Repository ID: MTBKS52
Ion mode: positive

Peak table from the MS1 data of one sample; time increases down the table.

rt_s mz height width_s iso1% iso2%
908 480.459 5.7e1 5 - -
908 579.557 4.7e1 7 - -
908 638.667 4.6e1 7 - -
908 575.528 3.6e1 4 - -
908 570.474 2.7e1 4 - -
909 223.995 9.8e1 15 - -
909 144.989 7.0e1 3 - -
909 100.011 6.7e1 23 - -
909 165.996 6.0e1 4 - -
909 609.612 3.7e1 5 - -
909 146.983 3.5e1 11 - -
909 113.961 2.3e1 5 - -
909 508.493 9.7e1 15 - -
909 596.610 7.4e1 9 - -
909 658.624 4.2e1 9 - -
909 470.471 4.1e1 5 - -
909 100.959 2.6e1 3 - -
909 224.989 1.9e1 5 - -
910 634.624 8.1e1 3 - -
910 578.565 9.7e1 4 - -
910 512.509 6.2e1 4 - -
910 544.496 5.1e1 6 - -
910 652.652 4.3e1 3 - -
910 607.598 4.0e1 4 - -
910 478.424 2.5e1 4 - -
911 560.529 9.0e1 4 - -
911 566.577 8.6e1 5 - -
911 569.574 4.2e1 5 - -
911 643.610 3.6e1 7 - -
911 399.297 1.9e1 5 - -
911 520.480 7.6e1 4 - -
911 101.508 5.0e1 22 - -
912 186.987 8.5e1 10 - -
912 494.473 7.1e1 5 - -
912 525.537 5.2e1 8 - -
912 466.435 4.3e1 5 - -
912 527.541 4.2e1 4 - -
912 635.646 4.1e1 3 - -
912 515.358 3.8e1 3 - -
912 718.678 1.4e1 3 - -
912 480.460 5.2e1 3 - -
912 598.578 4.8e1 3 - -
912 541.549 4.3e1 4 - -
912 625.647 3.0e1 4 - -
912 504.463 2.9e1 6 - -
912 137.972 2.8e1 3 - -
912 734.750 1.9e1 5 - -
913 690.697 3.9e1 8 - -
913 608.615 1.0e2 10 - -
913 485.495 3.2e1 4 - -
913 158.973 2.5e1 8 - -
914 520.492 9.2e1 4 - -
914 560.515 8.7e1 13 - -
914 594.596 8.6e1 3 - -
914 546.510 7.5e1 6 - -
914 115.970 7.1e1 11 - -
914 243.889 6.3e1 10 - -
914 142.993 6.2e1 7 - -
914 492.461 4.6e1 6 - -
914 561.500 3.5e1 5 - -
914 117.964 3.0e1 7 - -
914 636.648 6.8e1 4 - -
914 115.966 5.7e1 6 - -
914 623.627 5.2e1 7 - -
914 165.991 4.8e1 9 - -
914 558.502 4.0e1 4 - -
914 486.489 2.6e1 4 - -
914 241.896 1.7e1 4 - -
915 632.627 7.5e1 6 - -
915 676.686 4.9e1 6 - -
915 636.633 7.9e1 8 - -
915 498.501 7.0e1 8 - -
915 537.523 6.0e1 13 - -
915 670.638 3.7e1 5 - -
916 610.623 7.1e1 8 - -
916 572.517 6.0e1 4 - -
916 575.541 4.9e1 7 - -
916 637.652 4.5e1 6 - -
916 497.500 4.3e1 5 - -
916 100.959 2.5e1 5 - -
916 523.508 5.2e1 7 - -
916 468.457 4.4e1 7 - -
916 492.451 4.3e1 5 - -
916 470.485 4.2e1 4 - -
916 633.624 4.2e1 9 - -
917 616.588 8.8e1 7 - -
917 660.649 6.6e1 3 - -
917 652.682 5.0e1 6 - -
917 569.570 3.7e1 4 - -
917 675.677 3.5e1 4 - -
917 696.656 1.8e1 3 - -
917 516.506 1.7e1 4 - -
917 568.590 7.3e1 3 - -
917 138.984 4.7e1 5 - -
917 507.478 3.0e1 4 - -
917 513.513 2.7e1 4 - -
918 508.488 1.0e2 6 - -
918 560.523 8.2e1 3 - -
918 144.989 6.8e1 4 - -
918 549.519 5.1e1 7 - -
918 605.588 5.1e1 9 - -
918 692.695 4.4e1 4 - -
918 136.028 2.1e1 4 - -
918 606.600 1.0e2 14 - -
918 494.473 8.2e1 4 - -
918 145.960 6.9e1 4 - -
918 537.507 6.0e1 6 - -
918 103.961 2.0e1 4 - -
918 571.495 1.9e1 4 - -
919 636.650 8.6e1 3 - -
919 498.511 7.0e1 8 - -
919 142.995 5.2e1 4 - -
919 110.020 3.2e1 17 - -
919 689.672 2.9e1 5 - -
919 101.964 1.4e1 2 - -
919 500.509 3.5e1 8 - -
919 146.984 3.1e1 6 - -
919 703.682 2.2e1 5 - -
920 100.014 5.2e1 6 - -
920 101.011 3.8e1 22 - -
920 504.451 3.7e1 4 - -
920 471.325 3.4e1 3 - -
920 478.435 2.8e1 4 - -
920 597.650 2.4e1 5 - -
920 648.656 1.0e2 8 - -
920 588.554 9.7e1 12 - -
920 632.619 8.3e1 8 - -
920 688.682 4.6e1 3 - -
920 519.463 2.9e1 5 - -
920 454.435 2.3e1 5 - -
921 526.531 9.7e1 4 - -
921 508.486 8.7e1 3 - -
921 553.549 6.1e1 5 - -
921 673.638 2.6e1 5 - -
921 487.374 1.6e1 3 - -
921 786.775 1.1e1 5 - -
921 532.489 7.7e1 12 - -
921 586.535 6.2e1 6 - -
921 525.525 5.9e1 7 - -
921 103.956 2.2e1 5 - -
922 620.622 1.0e2 11 - -
922 223.993 9.4e1 9 - -
922 602.565 7.6e1 4 - -
922 555.559 4.6e1 3 - -
922 535.508 4.4e1 5 - -
922 680.708 3.4e1 6 - -
922 101.961 1.5e1 3 - -
922 624.629 9.7e1 8 - -
922 145.962 6.9e1 11 - -
922 674.664 6.2e1 3 - -
922 101.506 3.8e1 4 - -
922 497.490 3.4e1 5 - -
922 302.894 1.3e1 4 - -
923 472.505 2.0e1 3 - -
923 156.996 2.0e1 5 - -
923 484.494 5.4e1 3 - -
924 512.520 8.4e1 7 - -
924 560.527 8.8e1 6 - -
924 565.545 7.5e1 8 - -
924 614.564 6.2e1 7 - -
924 593.571 6.0e1 4 - -
925 496.481 1.0e2 6 - -
925 574.538 9.7e1 7 - -
925 532.503 6.0e1 4 - -
925 115.968 5.3e1 19 - -
925 103.961 2.1e1 8 - -
925 676.684 6.1e1 4 - -
925 468.453 3.8e1 3 - -
925 667.710 2.8e1 4 - -
926 520.487 8.5e1 6 - -
926 525.523 5.5e1 5 - -
926 464.431 1.9e1 4 - -
926 577.544 7.4e1 3 - -
926 621.616 5.9e1 4 - -
926 100.012 5.5e1 16 - -
926 243.890 5.5e1 6 - -
926 661.661 5.3e1 4 - -
926 466.434 4.0e1 4 - -
926 639.663 3.7e1 8 - -
927 708.724 2.5e1 3 - -
927 144.987 8.0e1 13 - -
927 512.525 7.6e1 4 - -
927 633.619 6.0e1 8 - -
927 647.622 5.8e1 4 - -
927 535.505 5.6e1 8 - -
927 742.705 2.5e1 4 - -
928 556.469 2.4e1 5 - -
928 589.551 6.3e1 13 - -
928 165.995 5.5e1 13 - -
928 746.763 2.2e1 4 - -
928 147.941 1.7e1 3 - -
928 735.717 1.5e1 5 - -
929 539.539 7.5e1 19 - -
929 186.986 6.6e1 3 - -
929 114.013 3.0e1 3 - -
929 338.339 2.6e1 5 - -
930 574.533 9.4e1 4 - -
930 558.503 5.3e1 10 - -
930 598.524 4.3e1 6 - -
930 658.625 8.2e1 9 - -
930 496.487 8.2e1 5 - -
930 600.540 6.7e1 5 - -
930 113.965 1.7e1 6 - -
931 551.532 7.8e1 10 - -
931 662.661 7.0e1 16 - -
931 614.576 6.9e1 5 - -
931 521.486 4.3e1 7 - -
931 138.970 2.2e1 4 - -
931 597.494 1.1e1 3 - -
931 223.995 6.8e1 8 - -
931 537.523 6.5e1 5 - -
931 619.609 5.9e1 7 - -
931 518.452 4.1e1 4 - -
931 117.958 2.1e1 3 - -
932 648.640 9.6e1 6 - -
932 600.561 7.3e1 5 - -
932 555.568 6.5e1 7 - -
932 635.622 5.8e1 5 - -
932 101.504 3.5e1 4 - -
932 478.442 3.0e1 10 - -
932 458.480 2.2e1 3 - -
932 593.594 8.0e1 4 - -
932 567.571 7.5e1 8 - -
932 674.665 6.6e1 9 - -
932 145.958 4.8e1 5 - -
933 617.578 5.7e1 5 - -
933 561.526 5.6e1 5 - -
933 637.650 5.2e1 6 - -
933 454.440 3.0e1 6 - -
933 101.013 2.9e1 10 - -
933 705.718 1.8e1 5 - -
933 553.557 8.2e1 20 - -
933 114.017 2.8e1 9 - -
934 591.564 8.4e1 4 - -
934 144.983 6.8e1 6 - -
934 583.574 3.9e1 6 - -
934 498.505 8.6e1 6 - -
934 635.640 5.9e1 4 - -
934 732.745 2.3e1 3 - -
935 630.607 7.9e1 6 - -
935 496.494 7.7e1 5 - -
935 644.618 7.5e1 4 - -
935 581.585 7.3e1 6 - -
935 145.964 5.3e1 4 - -
935 698.682 3.7e1 4 - -
935 142.993 3.3e1 5 - -
935 495.459 2.8e1 4 - -
935 493.462 2.8e1 6 - -
935 616.587 9.0e1 12 - -
935 704.703 4.6e1 5 - -
935 680.690 4.3e1 3 - -
935 673.648 4.1e1 3 - -
935 101.508 2.8e1 8 - -
936 547.500 4.8e1 2 - -
936 146.984 3.9e1 12 - -
936 521.498 3.7e1 7 - -
936 710.668 3.2e1 3 - -
936 136.023 1.6e1 3 - -
936 764.813 1.2e1 5 - -
936 650.653 9.4e1 8 - -
936 513.529 3.9e1 4 - -
936 701.672 3.1e1 4 - -
936 487.388 2.2e1 3 - -
936 756.703 1.5e1 5 - -
937 702.686 5.1e1 6 - -
937 682.660 4.9e1 5 - -
937 422.330 4.1e1 6 - -
937 182.969 7.5e1 13 - -
937 684.647 4.7e1 8 - -
937 556.606 3.4e1 5 - -
937 742.698 2.7e1 5 - -
937 306.905 2.2e1 4 - -
937 341.276 1.4e1 4 - -
938 605.590 7.6e1 9 - -
938 639.634 5.7e1 4 - -
938 700.662 5.5e1 5 - -
938 629.580 4.2e1 5 - -
938 530.466 3.9e1 5 - -
938 466.430 3.2e1 4 - -
938 512.513 8.1e1 4 - -
938 575.536 7.3e1 12 - -
938 165.996 3.7e1 14 - -
938 499.495 3.4e1 3 - -
939 144.989 7.4e1 4 - -
939 226.961 4.5e1 3 - -
939 456.448 3.4e1 5 - -
939 652.668 7.1e1 9 - -
939 146.988 3.5e1 5 - -
939 167.988 1.5e1 5 - -
940 496.488 8.6e1 4 - -
940 664.671 8.3e1 9 - -
940 508.487 8.3e1 8 49 -
940 676.662 7.5e1 6 - -
940 591.575 7.3e1 8 - -
940 567.564 7.5e1 6 - -
940 654.684 3.8e1 4 - -
940 485.488 2.1e1 4 - -
941 560.528 8.8e1 7 - -
941 558.492 5.4e1 5 - -
941 661.642 5.3e1 5 - -
941 480.450 4.5e1 6 - -
941 718.725 4.4e1 4 - -
941 666.682 7.8e1 8 - -
941 621.608 7.2e1 3 - -
942 141.982 7.3e1 5 - -
942 546.503 7.3e1 3 - -
942 528.541 6.0e1 5 - -
942 663.647 5.6e1 6 - -
942 660.647 9.0e1 9 - -
942 609.617 6.9e1 4 - -
942 680.700 5.7e1 5 - -
942 734.774 2.7e1 5 - -
943 642.605 7.1e1 8 - -
943 466.419 3.4e1 3 - -
943 742.731 2.6e1 5 - -
943 442.437 1.3e1 4 - -
943 623.634 7.3e1 3 - -
943 690.692 6.8e1 4 - -
943 113.015 6.0e1 13 - -
943 223.993 5.1e1 3 - -
943 101.507 2.9e1 9 - -
944 560.521 9.9e1 3 - -
944 470.479 3.3e1 3 - -
944 756.732 2.8e1 3 - -
944 115.966 2.4e1 5 - -
944 383.268 2.2e1 9 - -
944 355.259 1.6e1 6 - -
944 635.614 6.6e1 6 - -
944 525.523 5.6e1 4 - -
945 526.526 9.5e1 5 - -
945 144.986 8.1e1 7 - -
945 494.473 7.0e1 6 - -
945 577.552 8.4e1 8 - -
945 539.543 8.3e1 7 - -
945 658.632 8.3e1 8 - -
945 563.540 8.2e1 6 - -
945 621.622 8.0e1 3 - -
945 672.646 7.5e1 6 - -
945 653.548 2.4e1 4 - -
945 136.021 1.6e1 5 - -
946 644.618 8.5e1 3 - -
946 535.508 5.4e1 6 - -
946 511.516 5.3e1 3 - -
946 226.960 5.0e1 5 - -
946 689.682 4.7e1 3 - -
946 505.445 1.9e1 3 - -
946 512.520 1.0e2 26 - -
946 664.684 9.2e1 3 - -
946 551.543 8.9e1 13 - -
946 546.501 7.6e1 9 - -
946 555.569 6.9e1 5 - -
946 601.548 4.0e1 5 - -
946 533.494 3.8e1 3 - -
946 284.923 1.8e1 4 - -
947 560.529 8.8e1 6 - -
947 483.480 2.4e1 3 - -
947 101.011 2.2e1 6 - -
947 100.960 1.8e1 6 - -
947 662.651 9.9e1 8 - -
947 674.663 9.5e1 12 - -
947 612.630 5.2e1 4 - -
947 100.017 3.1e1 6 - -
948 143.966 8.3e1 7 - -
948 692.705 7.3e1 7 51 -
948 659.618 6.2e1 6 - -
948 615.577 6.1e1 3 - -
948 626.650 5.4e1 4 - -
948 384.342 2.9e1 4 - -
948 581.577 9.2e1 5 - -
948 586.535 8.4e1 6 - -
948 572.525 6.7e1 7 - -
948 735.724 2.3e1 4 - -
949 563.531 8.3e1 6 - -
949 484.501 4.9e1 4 - -
949 579.577 9.4e1 10 - -
950 623.626 8.0e1 3 - -
950 144.984 7.5e1 9 - -
950 542.574 6.1e1 3 - -
950 673.637 5.0e1 5 - -
950 436.385 2.7e1 4 - -
950 136.025 2.2e1 5 - -
950 103.953 1.8e1 4 - -
950 593.582 9.9e1 4 - -
950 677.670 5.5e1 5 - -
951 520.490 8.3e1 7 50 -
951 498.508 7.7e1 3 - -
951 679.674 4.0e1 4 - -
951 544.477 3.7e1 5 - -
951 115.967 2.5e1 9 - -
951 147.933 2.0e1 4 - -
951 581.586 8.1e1 3 - -
951 631.604 7.2e1 5 - -
951 611.596 5.1e1 9 - -
951 497.499 3.7e1 6 - -
952 565.558 9.0e1 24 - -
952 645.618 5.6e1 4 - -
952 653.692 3.8e1 5 - -
952 656.615 7.3e1 11 - -
952 496.488 7.3e1 7 - -
952 706.729 5.4e1 4 - -
